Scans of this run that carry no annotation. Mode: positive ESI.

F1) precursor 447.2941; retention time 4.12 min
-----
193.0508	183
237.0727	79
403.0986	35
415.2789	34
428.3134	324
429.3197	129
430.3324	115
431.3224	66
445.2280	58
447.2928	1000
-----

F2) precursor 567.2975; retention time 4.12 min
-----
133.0856	116
143.0850	130
199.1284	141
253.0519	100
343.1572	155
397.1294	88
550.3123	94
565.2931	187
565.3645	110
567.2980	1000
-----

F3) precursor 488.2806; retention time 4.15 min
-----
131.0861	149
157.0990	291
187.1490	157
250.1632	144
452.2636	370
453.2637	172
470.2654	309
471.2763	114
485.2166	116
488.2787	1000
-----

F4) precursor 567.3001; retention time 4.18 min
-----
89.0583	158
157.1072	92
159.1161	80
173.1346	82
174.1385	84
469.3399	144
483.1688	82
498.8390	104
565.3099	88
567.2938	1000
-----

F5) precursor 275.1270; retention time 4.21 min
-----
133.0620	183
151.0710	86
152.0797	90
154.1245	80
162.0697	204
163.0667	97
181.1248	107
201.1268	107
201.1447	118
275.1270	1000
-----

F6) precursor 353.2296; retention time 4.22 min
-----
131.0840	142
163.1392	95
179.0718	95
253.1564	92
318.0021	95
321.1556	104
331.1470	92
335.2260	89
351.1630	109
353.2307	1000
-----

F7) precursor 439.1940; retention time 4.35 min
-----
81.0688	53
119.0832	46
175.1526	57
319.1492	62
320.1541	42
379.1731	50
380.1766	74
401.2969	45
437.1773	70
439.1918	1000
-----

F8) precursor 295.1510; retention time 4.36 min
-----
95.0832	44
129.0670	93
153.1315	47
154.0580	45
160.9706	65
277.0322	46
279.0324	43
283.1455	40
293.1336	38
295.1523	1000
-----

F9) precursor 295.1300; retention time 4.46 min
-----
107.0488	368
108.0495	136
121.0629	1000
147.0783	524
149.0595	555
150.0650	181
160.9725	456
187.0719	184
277.0371	408
295.1297	756
-----

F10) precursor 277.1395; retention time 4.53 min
-----
91.0546	107
107.0845	87
151.0416	72
158.9745	225
159.9795	167
160.9722	1000
161.9723	58
162.9724	56
196.0850	70
277.1408	329
-----

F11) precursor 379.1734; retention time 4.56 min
-----
90.9744	54
95.0832	66
109.0999	105
159.1146	77
241.1682	49
319.1492	146
344.2546	57
348.1503	69
361.2812	156
379.1711	1000
-----

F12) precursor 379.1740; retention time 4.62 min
-----
93.0656	93
121.0995	313
135.1195	66
177.1276	367
237.1455	240
241.1461	66
301.1671	156
319.1540	387
361.2797	89
379.1707	1000
-----

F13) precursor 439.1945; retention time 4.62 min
-----
147.0854	98
171.8687	145
224.1871	107
259.1333	136
296.2039	113
319.1572	159
379.1636	330
437.2420	107
437.2873	153
439.1959	1000
-----

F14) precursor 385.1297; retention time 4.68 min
-----
121.1007	163
133.0286	211
175.0842	135
177.0531	522
191.0676	179
193.0502	375
301.1094	185
323.1479	265
383.1667	1000
385.1291	329
-----

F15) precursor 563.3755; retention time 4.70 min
-----
133.0837	52
159.1209	78
177.1075	90
209.1177	44
267.8115	52
304.1409	50
561.2719	70
561.3171	229
561.6775	44
563.3788	1000
-----

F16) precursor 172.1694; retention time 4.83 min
-----
97.0309	50
172.1698	1000
-----

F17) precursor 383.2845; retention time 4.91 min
-----
171.1380	1000
172.1415	104
365.2549	128
-----

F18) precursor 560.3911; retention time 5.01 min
-----
89.0597	49
133.0848	51
171.1375	1000
172.1414	118
541.3586	155
542.3626	49
558.3843	366
-----

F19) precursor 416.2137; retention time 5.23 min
-----
107.0855	36
119.0843	1000
120.0883	100
135.0789	82
136.0862	34
147.0629	41
281.1384	37
416.2119	48
-----

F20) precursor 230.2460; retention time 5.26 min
-----
81.0305	39
93.0699	25
109.0980	42
149.0689	34
169.1137	39
202.2161	163
203.2157	69
212.2005	132
212.2362	55
230.2476	1000
-----

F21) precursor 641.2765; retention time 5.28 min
-----
199.1401	95
323.2572	162
461.2216	73
521.2397	107
580.2742	62
581.2569	227
582.2670	85
637.4075	83
639.2956	244
641.2761	1000
-----

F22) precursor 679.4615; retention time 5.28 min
-----
105.0587	31
118.0858	34
149.1297	37
257.1873	41
357.1467	30
508.1628	31
559.2711	74
574.9832	32
601.4094	43
679.4628	1000
-----

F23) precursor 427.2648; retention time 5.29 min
-----
165.0949	68
190.1642	66
211.2043	93
254.2449	101
285.2397	1000
286.2447	219
365.2118	103
408.2477	137
425.3190	102
427.2605	90
-----

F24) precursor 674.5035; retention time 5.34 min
-----
131.0679	423
199.1503	299
265.2296	277
299.0579	263
357.1490	1000
496.2958	263
578.3934	358
648.2885	263
657.4749	511
674.5118	869
-----

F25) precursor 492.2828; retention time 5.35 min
-----
133.1025	577
175.1469	1000
215.1767	324
293.2080	510
353.2326	301
355.2228	340
375.2132	785
413.2571	359
435.2316	619
444.1452	417
-----

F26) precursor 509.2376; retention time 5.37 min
-----
151.1471	77
184.0764	77
187.1479	150
239.1740	79
269.2135	159
271.2059	98
283.2632	77
443.3709	77
449.2146	134
509.2326	1000
-----

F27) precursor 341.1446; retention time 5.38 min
-----
105.0332	226
121.1006	171
124.0383	1000
125.0482	197
147.0434	360
177.0538	165
255.1039	260
256.1183	239
339.1175	310
339.1710	178
-----

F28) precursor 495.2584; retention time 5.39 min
-----
175.1512	67
184.0711	96
375.2156	123
376.2177	86
435.2344	139
436.2308	61
437.2121	140
438.2108	61
493.2653	95
495.2586	1000
-----

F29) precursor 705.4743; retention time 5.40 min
-----
177.1280	57
221.1557	48
243.2107	51
275.2035	60
339.2697	75
340.2728	46
357.2797	1000
358.2838	336
375.2902	142
703.4292	48
-----

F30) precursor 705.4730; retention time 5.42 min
-----
135.1167	83
225.1630	104
355.2643	394
356.2682	140
357.1503	81
357.2784	1000
358.2827	230
373.2747	442
374.2773	159
375.2899	181
-----

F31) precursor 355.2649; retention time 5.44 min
-----
91.0529	266
123.1193	136
149.1327	201
161.1306	150
313.1884	212
314.1886	215
331.1907	713
332.1996	157
353.1904	300
355.2613	1000
-----

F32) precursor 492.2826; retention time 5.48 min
-----
119.0877	149
145.1000	65
175.1482	1000
176.1552	108
233.1880	71
353.2292	117
415.2347	321
416.2354	94
419.1798	62
435.2304	71
-----

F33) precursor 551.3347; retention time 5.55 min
-----
89.0588	46
117.0891	46
133.0855	69
451.3600	186
468.3850	301
469.3896	166
473.3443	1000
474.3479	211
491.3087	231
551.3346	811
-----

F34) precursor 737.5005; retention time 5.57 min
-----
119.0826	30
125.1018	17
155.0950	17
195.1191	20
297.1769	17
659.3525	17
734.5406	21
735.3321	17
735.4739	28
737.5037	1000
-----

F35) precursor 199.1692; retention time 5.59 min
-----
83.0477	18
83.0869	33
155.1487	35
156.9953	23
165.1095	18
174.9682	18
188.0847	29
199.1701	1000
-----

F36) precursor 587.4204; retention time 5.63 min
-----
89.0591	60
133.0856	48
177.1125	34
199.1690	1000
200.1722	121
569.3898	148
570.3928	46
587.4185	122
-----

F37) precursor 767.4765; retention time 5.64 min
-----
89.0601	9
133.0878	14
199.1694	61
200.1736	28
595.3300	14
688.5175	20
763.5283	27
764.5261	24
765.5267	7
767.4783	1000
-----

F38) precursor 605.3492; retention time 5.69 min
-----
177.0510	19
207.0689	21
241.1935	23
433.2176	19
483.3055	48
529.3052	21
547.3475	34
602.3967	35
603.4080	44
605.3524	1000
-----

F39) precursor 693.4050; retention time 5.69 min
-----
89.0590	37
118.0832	33
133.0842	29
200.1707	30
371.1637	145
375.1955	29
635.3925	76
636.3940	40
691.4540	94
693.4060	1000
-----

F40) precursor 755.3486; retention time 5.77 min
-----
133.0887	162
313.2126	165
513.2866	121
693.3422	228
695.3202	410
696.3159	120
751.3802	192
752.3932	299
753.3736	1000
755.3530	990
-----

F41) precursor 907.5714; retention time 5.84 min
-----
155.0708	130
173.0790	99
215.1287	126
313.2710	352
454.2947	1000
455.2953	224
743.8151	79
825.5587	783
826.5550	291
827.5601	162
-----

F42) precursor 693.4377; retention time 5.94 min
-----
147.1185	56
507.2747	73
635.3453	73
637.3347	103
644.4032	159
689.4530	124
690.4534	137
691.4622	245
691.7397	60
693.4433	1000
-----

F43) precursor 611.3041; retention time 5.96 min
-----
147.1145	47
229.1953	73
371.2168	51
431.2431	145
491.2616	182
549.2982	46
551.2844	309
552.2856	84
609.3218	235
611.3052	1000
-----

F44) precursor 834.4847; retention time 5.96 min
-----
89.0584	41
155.0687	32
719.4919	51
737.5021	1000
738.5085	398
739.5045	43
759.5471	40
-----

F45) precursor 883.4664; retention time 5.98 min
-----
89.0572	70
763.5078	68
764.5131	84
781.5285	75
782.5333	408
783.5431	163
784.5356	102
803.5688	164
881.4089	74
883.4713	1000
-----

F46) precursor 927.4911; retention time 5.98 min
-----
807.5418	91
825.5633	131
826.5549	439
827.5640	236
828.5611	64
847.5878	89
848.6041	50
867.3962	72
925.4408	129
927.4966	1000
-----

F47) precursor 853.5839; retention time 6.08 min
-----
159.1210	28
201.1633	27
385.1787	27
525.2616	34
849.5662	38
850.5528	41
850.6320	34
851.4711	28
851.5536	40
853.5891	1000
-----

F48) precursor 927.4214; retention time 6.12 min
-----
133.0856	125
567.2933	108
853.5887	139
867.4009	193
923.0670	106
923.5796	174
924.0765	97
925.4365	342
925.5543	396
927.4207	1000
-----

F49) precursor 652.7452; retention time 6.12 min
-----
89.0588	1000
133.0837	718
144.0786	436
199.1257	595
210.1161	377
221.1396	539
291.2323	665
495.2608	489
650.7332	384
651.0887	672
-----

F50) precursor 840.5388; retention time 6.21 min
-----
133.0844	16
227.2011	40
228.2035	24
639.3581	31
836.5858	24
837.5047	79
837.5866	14
838.0040	55
838.5047	35
840.5385	1000
-----

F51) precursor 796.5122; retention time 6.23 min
-----
227.2008	26
228.2040	18
595.3299	29
792.5598	18
793.4756	29
793.9788	25
794.4778	16
796.5126	1000
-----

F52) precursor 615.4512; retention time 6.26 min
-----
89.0594	46
133.0854	63
227.2005	1000
228.2039	169
597.4212	127
598.4252	52
615.4514	150
-----

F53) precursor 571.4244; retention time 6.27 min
-----
89.0593	43
133.0851	45
227.2005	1000
228.2039	165
553.3958	149
554.3981	48
571.4255	97
-----

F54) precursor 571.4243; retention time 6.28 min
-----
89.0591	44
133.0854	52
177.1117	31
227.2007	1000
228.2040	165
553.3958	213
554.3984	70
571.4244	130
-----

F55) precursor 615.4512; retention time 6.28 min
-----
89.0594	46
133.0854	51
227.2006	1000
228.2038	167
597.4211	133
598.4250	43
615.4513	146
-----

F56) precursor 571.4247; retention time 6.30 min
-----
89.0591	36
133.0852	44
227.2005	1000
228.2036	159
553.3938	159
554.3989	53
571.4257	99
-----

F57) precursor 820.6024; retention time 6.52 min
-----
85.1030	99
89.0584	221
133.0859	357
221.1386	104
523.3004	103
643.3452	101
721.5060	616
722.5176	321
763.3892	135
820.6033	1000
-----

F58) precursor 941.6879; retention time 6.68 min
-----
227.1981	36
233.1888	35
471.3478	1000
472.3467	297
473.3557	77
937.4792	93
938.4835	109
939.4842	72
939.5507	32
-----

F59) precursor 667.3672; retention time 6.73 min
-----
89.0589	95
307.2607	79
325.2718	81
547.3206	144
605.3638	96
607.3414	261
608.3502	115
664.4269	106
665.3912	246
667.3668	1000
-----

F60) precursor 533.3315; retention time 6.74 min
-----
89.0581	49
133.0851	91
227.2010	153
255.2326	638
256.2324	162
530.3022	51
530.8527	52
531.3662	265
531.3772	246
533.3327	1000
-----

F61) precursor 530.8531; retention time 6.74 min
-----
89.0608	208
177.1076	64
188.0999	50
232.1315	55
255.2313	1000
256.2318	135
522.3442	95
522.8338	67
529.2994	395
530.8544	95
-----

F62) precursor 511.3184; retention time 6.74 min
-----
89.0588	115
133.0843	112
177.1104	74
188.1060	61
227.2006	273
255.2323	933
256.2328	181
500.8364	46
508.3020	45
511.3201	1000
-----

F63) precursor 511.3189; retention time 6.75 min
-----
89.0584	68
133.0865	94
210.1165	41
221.1376	40
227.2001	357
228.2035	71
255.2320	603
256.2352	161
509.3405	37
511.3185	1000
-----

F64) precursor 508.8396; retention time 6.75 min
-----
81.0684	36
89.0596	65
133.0848	124
188.1025	38
227.2003	583
228.2026	64
255.2314	1000
256.2363	175
395.7344	37
507.2988	71
-----

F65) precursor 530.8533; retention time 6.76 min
-----
89.0585	195
133.0856	181
166.0891	85
232.1308	75
255.2314	1000
256.2337	286
337.2274	81
522.3439	121
529.2981	467
530.8538	162
-----

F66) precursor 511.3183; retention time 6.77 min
-----
89.0602	59
117.0910	29
133.0868	33
227.2010	529
228.2059	116
255.2319	630
256.2352	121
299.2643	31
509.3007	28
511.3187	1000
-----

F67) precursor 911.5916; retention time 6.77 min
-----
89.0585	11
133.0847	8
255.2320	108
256.2372	46
257.2385	7
907.6418	54
908.6521	24
909.4481	30
909.6353	9
911.5939	1000
-----

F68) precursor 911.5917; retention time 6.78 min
-----
133.0850	13
177.1126	7
255.2325	73
256.2344	47
683.3765	9
907.6420	80
908.6404	40
909.4430	9
909.6342	9
911.5935	1000
-----

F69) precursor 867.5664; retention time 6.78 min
-----
89.0589	8
133.0849	11
255.2313	91
256.2366	42
257.2374	7
639.3591	8
863.6144	36
864.5309	5
864.6170	25
867.5670	1000
-----

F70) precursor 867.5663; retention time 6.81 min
-----
255.2318	69
256.2351	39
639.3566	11
846.5869	5
863.6119	63
864.6185	34
865.6143	8
867.5671	1000
-----

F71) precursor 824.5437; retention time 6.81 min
-----
255.2321	22
256.2359	22
257.2373	12
595.3319	18
820.5947	22
824.5436	1000
-----

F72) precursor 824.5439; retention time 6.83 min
-----
255.2324	24
256.2358	23
595.3313	22
820.5934	17
824.5444	1000
-----

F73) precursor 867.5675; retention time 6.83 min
-----
133.0859	9
227.2003	5
255.2314	71
256.2361	35
257.2339	7
639.3592	10
846.5884	6
863.6135	56
864.6189	27
867.5670	1000
-----

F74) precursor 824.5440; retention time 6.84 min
-----
255.2338	33
256.2354	22
595.3282	22
820.5894	17
824.5453	1000
-----

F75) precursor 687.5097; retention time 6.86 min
-----
89.0592	52
133.0861	48
255.2320	1000
256.2353	177
669.4778	91
687.5095	178
-----

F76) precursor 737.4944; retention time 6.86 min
-----
735.4877	1000
737.4938	105
-----

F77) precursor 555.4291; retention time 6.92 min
-----
133.0851	31
255.2316	1000
256.2349	162
537.4003	177
538.4044	49
555.4280	76
-----

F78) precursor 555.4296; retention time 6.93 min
-----
133.0851	35
255.2313	1000
256.2349	181
537.3996	231
538.4024	76
555.4285	114
-----

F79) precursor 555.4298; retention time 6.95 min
-----
133.0851	31
255.2313	1000
256.2354	184
537.3989	187
538.4021	64
555.4285	81
-----

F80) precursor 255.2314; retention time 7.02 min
-----
95.0523	43
125.1396	81
163.1436	48
189.1618	43
255.2324	1000
-----

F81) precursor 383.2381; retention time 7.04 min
-----
80.9457	476
95.0862	381
105.0665	381
119.0873	365
143.0943	540
169.9398	365
258.2375	397
349.2413	461
381.2162	445
381.2596	1000
-----

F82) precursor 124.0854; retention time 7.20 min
-----
83.0607	57
124.0866	1000
-----

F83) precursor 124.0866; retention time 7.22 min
-----
83.0546	26
124.0859	1000
-----

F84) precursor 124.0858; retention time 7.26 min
-----
123.0475	51
123.0938	160
124.0411	54
124.0860	1000
-----

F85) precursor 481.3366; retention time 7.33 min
-----
89.0590	203
90.0640	47
102.0676	42
133.0844	169
177.1141	175
221.1308	35
239.2352	53
283.2623	1000
284.2707	230
479.3362	58
-----

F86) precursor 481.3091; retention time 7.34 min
-----
89.0590	124
133.0868	112
155.0991	26
177.1129	86
283.2628	637
284.2660	90
481.3070	1000
-----

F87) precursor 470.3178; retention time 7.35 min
-----
83.0860	49
89.0591	127
95.0863	46
109.1024	74
133.0847	106
239.2373	107
283.2635	1000
284.2638	120
423.3342	43
470.3165	139
-----

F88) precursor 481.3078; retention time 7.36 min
-----
87.0446	13
89.0588	41
133.0845	83
177.1138	61
239.2363	14
283.2627	411
284.2658	69
479.3306	14
481.3073	1000
-----

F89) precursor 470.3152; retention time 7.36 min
-----
85.1005	56
89.0574	48
133.0877	93
144.0736	54
177.1149	66
239.2371	59
283.2626	1000
284.2661	134
467.5328	55
470.3184	69
-----

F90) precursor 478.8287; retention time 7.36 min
-----
89.0614	170
102.0674	47
133.0862	191
166.0863	32
177.1127	39
199.1677	39
239.2352	75
283.2648	1000
284.2686	142
285.2709	42
-----

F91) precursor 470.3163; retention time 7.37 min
-----
89.0579	118
109.1011	59
133.0832	61
239.2398	75
254.1527	61
283.2248	70
283.2620	1000
284.2632	184
467.5363	97
468.5450	66
-----

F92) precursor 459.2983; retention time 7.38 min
-----
81.0697	28
89.0581	107
102.0681	28
133.0855	263
177.1123	123
239.2357	53
283.2620	623
284.2646	132
457.3514	32
459.2941	1000
-----

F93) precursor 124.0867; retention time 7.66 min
-----
105.0514	44
124.0867	1000
-----

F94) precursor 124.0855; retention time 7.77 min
-----
83.0592	43
101.9597	27
124.0865	1000
-----

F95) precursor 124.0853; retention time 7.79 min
-----
79.0543	27
83.0560	18
97.0746	30
124.0859	1000
-----

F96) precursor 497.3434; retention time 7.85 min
-----
89.0597	134
109.1019	81
171.1327	119
199.1273	77
227.1972	108
311.2964	131
494.3171	219
494.8141	235
495.3231	124
497.3490	1000
-----

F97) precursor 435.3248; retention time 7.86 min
-----
83.0467	131
98.9839	1000
109.1034	110
116.9946	102
237.1636	285
239.1796	125
281.1911	109
337.2505	179
417.3232	128
435.3248	173
-----

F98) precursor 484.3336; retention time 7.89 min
-----
85.0975	49
89.0569	78
115.1102	44
144.0786	58
232.1255	55
267.2734	129
311.2423	41
311.2923	1000
312.3013	144
482.3492	56
-----

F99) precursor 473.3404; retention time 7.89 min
-----
89.0585	279
117.0869	39
133.0861	282
134.0889	38
177.1163	179
311.2947	1000
312.3025	129
353.2144	36
470.3485	115
471.3236	91
-----

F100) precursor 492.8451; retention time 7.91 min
-----
85.1029	32
89.0592	70
111.1161	36
133.0840	120
146.0941	37
177.1123	79
267.2732	50
311.2945	1000
312.2974	190
-----

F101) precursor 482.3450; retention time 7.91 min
-----
89.0602	84
95.0859	57
166.0896	46
177.1108	44
210.1167	84
267.2659	60
311.2941	1000
312.2984	262
480.3087	55
480.5450	50
-----

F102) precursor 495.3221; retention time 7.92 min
-----
89.0585	73
109.0999	20
133.0863	107
177.1113	34
267.2737	19
311.2947	367
312.2975	70
481.2606	12
495.3227	1000
-----

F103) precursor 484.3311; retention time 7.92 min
-----
85.1020	46
89.0598	47
144.0768	48
188.1042	45
265.1734	63
267.2645	57
311.2942	1000
312.2984	208
313.2976	97
481.3544	81
-----

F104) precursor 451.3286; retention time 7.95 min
-----
87.0439	45
89.0593	281
90.0622	75
98.9821	43
133.0846	284
183.1793	42
267.2809	39
268.2733	42
311.2939	1000
312.2990	192
-----

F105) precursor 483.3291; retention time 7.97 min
-----
87.0424	83
149.1380	102
227.1392	83
262.1875	83
311.2929	299
312.3022	97
437.3348	117
480.5382	90
481.2911	85
483.3315	1000
-----

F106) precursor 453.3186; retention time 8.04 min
-----
109.1018	49
121.0983	56
125.0595	60
165.1288	76
175.1492	56
233.1568	49
272.2589	51
285.1096	54
311.2909	146
453.3223	1000
-----

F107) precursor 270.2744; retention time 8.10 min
-----
83.0847	1000
85.0978	486
97.1028	595
124.0820	811
253.0984	675
-----

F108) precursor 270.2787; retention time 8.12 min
-----
79.0525	12
81.0712	14
83.0845	19
84.0790	25
111.1192	18
131.0672	17
145.0313	18
215.1784	19
230.2120	14
270.2800	1000
-----

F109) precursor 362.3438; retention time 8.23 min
-----
81.0705	78
95.0851	108
128.1030	114
137.1116	72
220.8768	66
229.1614	117
305.1430	72
360.0799	66
362.3420	1000
-----

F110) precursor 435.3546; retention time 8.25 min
-----
83.0482	62
98.9840	1000
116.9965	139
123.1173	36
163.1450	52
199.0124	39
205.1159	35
267.1714	53
283.2058	53
390.2508	44
-----

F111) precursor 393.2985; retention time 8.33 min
-----
113.1304	41
133.0988	52
149.0235	423
150.0261	36
151.1454	47
167.0322	30
275.1300	41
330.8848	36
391.3078	44
393.2946	1000
-----

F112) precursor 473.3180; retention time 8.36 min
-----
173.0359	118
249.0663	512
250.0660	134
305.1298	787
306.1339	182
361.1925	1000
362.1964	260
417.2558	820
418.2612	157
473.3191	996
-----

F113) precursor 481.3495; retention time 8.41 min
-----
88.0472	105
97.0627	84
153.0541	84
177.1088	110
254.2446	96
294.9880	116
365.3386	96
373.3085	87
446.4335	110
481.3517	1000
-----

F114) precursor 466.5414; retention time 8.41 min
-----
83.0483	531
126.0218	531
127.0748	1000
131.0872	551
135.1166	633
155.0117	735
169.0815	715
175.1421	531
404.3704	633
451.2355	592
-----

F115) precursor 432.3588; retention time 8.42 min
-----
98.9845	1000
119.0836	133
151.0739	222
164.0816	357
165.0881	147
189.0926	118
191.1059	648
229.0052	156
267.1743	118
432.3575	470
-----

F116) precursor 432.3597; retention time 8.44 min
-----
98.9845	1000
116.9979	164
151.0699	121
165.0887	170
176.0767	115
191.1074	430
192.1098	133
267.1830	118
325.3010	124
432.3634	294
-----

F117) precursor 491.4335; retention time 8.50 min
-----
89.0595	471
92.0763	84
98.9851	126
133.0865	332
151.1001	82
177.1111	118
239.1488	118
253.2993	79
311.2939	250
491.4307	1000
-----

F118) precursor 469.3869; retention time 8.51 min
-----
83.0845	11
126.0106	21
171.1490	14
239.1074	16
466.4566	21
466.5341	285
467.3362	193
467.5362	237
467.8087	14
469.3856	1000
-----

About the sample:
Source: Homo sapiens
Mass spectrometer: maXis
Preparation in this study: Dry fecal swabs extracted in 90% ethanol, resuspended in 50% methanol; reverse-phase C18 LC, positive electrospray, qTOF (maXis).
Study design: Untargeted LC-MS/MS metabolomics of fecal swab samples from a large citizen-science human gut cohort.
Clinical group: unhealthy (not otherwise specified)
Material: feces
Extract: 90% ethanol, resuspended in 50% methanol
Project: AmericanGut3K dataset
MassIVE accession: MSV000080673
